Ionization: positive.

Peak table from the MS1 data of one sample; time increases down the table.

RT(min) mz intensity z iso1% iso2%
0.09 282.907 3.1e3 - - -
0.09 260.925 2.0e3 - - -
0.10 317.051 2.3e3 - - -
0.10 266.882 2.2e3 - - -
0.10 229.142 2.2e3 - - -
0.10 229.139 2.1e3 - - -
0.11 218.977 2.4e3 - - -
0.12 282.910 3.9e3 - - -
0.12 255.000 5.2e3 - - -
0.13 232.927 8.0e3 - - -
0.13 177.955 3.6e3 - - -
0.14 403.917 2.1e3 - - -
0.14 231.907 4.4e3 - - -
0.17 232.930 7.9e3 - - -
0.17 249.918 2.3e3 - - -
0.18 259.981 2.5e3 - - -
0.18 278.939 2.0e3 - - -
0.18 232.927 7.7e3 - - -
0.18 255.000 5.1e3 - - -
0.19 282.910 3.1e3 - - -
0.20 220.169 3.9e3 - - -
0.21 282.907 3.3e3 - - -
0.21 254.997 4.9e3 - - -
0.21 258.982 3.1e3 - - -
0.22 176.555 3.1e3 - - -
0.23 232.930 8.1e3 - - -
0.23 173.929 2.5e3 - - -
0.23 239.966 5.0e3 - - -
0.25 255.000 5.1e3 - - -
0.25 220.166 3.6e3 - - -
0.25 263.928 3.4e3 - - -
0.26 297.928 2.1e3 - - -
0.26 156.990 6.1e3 - - -
0.26 271.916 5.5e3 - - -
0.26 115.963 3.3e3 - - -
0.26 149.952 2.4e3 - - -
0.26 260.925 2.3e3 - - -
0.27 98.962 9.6e3 - - -
0.27 299.115 9.4e3 - - -
0.27 324.135 5.9e3 - - -
0.27 279.907 3.5e3 - - -
0.27 100.957 3.4e3 - - -
0.27 309.142 2.8e3 - - -
0.27 260.928 2.2e3 - - -
0.29 261.898 2.0e3 - - -
0.29 263.932 3.1e3 - - -
0.30 293.118 3.3e3 - - -
0.30 210.085 2.7e3 - - -
0.30 208.088 6.6e3 - - -
0.30 100.548 6.3e3 - - -
0.30 230.893 5.5e3 - - -
0.30 165.049 4.5e3 2 15 -
0.30 231.910 4.3e3 - - -
0.30 218.911 3.0e3 - - -
0.30 168.027 2.7e3 - - -
0.30 404.923 2.5e3 - - -
0.31 151.036 1.4e4 1 14 13
0.31 216.950 1.4e4 - - -
0.31 82.014 1.2e4 - - -
0.31 302.039 1.2e4 - - -
0.31 124.040 8.3e3 - - -
0.31 225.988 8.2e3 - - -
0.31 344.877 8.0e3 - - -
0.31 224.989 7.6e3 - - -
0.31 245.234 7.5e3 - - -
0.31 240.968 7.2e3 - - -
0.31 125.036 6.9e3 - - -
0.31 291.968 6.0e3 - - -
0.31 387.937 5.8e3 - - -
0.31 328.901 5.1e3 - - -
0.31 341.104 4.6e3 - - -
0.31 403.914 4.6e3 - - -
0.31 256.954 4.3e3 - - -
0.31 283.027 4.0e3 - - -
0.31 323.094 3.8e3 1 24 -
0.31 126.102 3.5e3 - - -
0.31 177.572 3.1e3 2 30 -
0.31 164.068 3.0e3 - - -
0.31 300.076 2.9e3 - - -
0.31 168.566 2.9e3 - - -
0.31 371.960 2.9e3 - - -
0.31 346.909 2.7e3 - - -
0.31 159.560 2.0e3 - - -
0.31 458.862 4.1e3 - - -
0.31 474.837 2.7e3 - - -
0.32 147.113 1.0e4 - - -
0.32 84.080 3.9e3 - - -
0.32 412.868 3.3e3 - - -
0.32 158.165 2.6e3 - - -
0.32 131.089 2.0e3 - - -
0.32 408.923 1.4e4 - - -
0.32 356.911 1.3e4 - - -
0.32 389.024 9.6e3 - - -
0.32 418.880 9.5e3 - - -
0.32 185.115 4.8e3 - - -
0.32 220.166 3.4e3 - - -
0.33 576.851 1.4e4 - - -
0.33 780.815 1.3e4 - - -
0.33 320.871 1.3e4 - - -
0.33 531.019 1.3e4 - - -
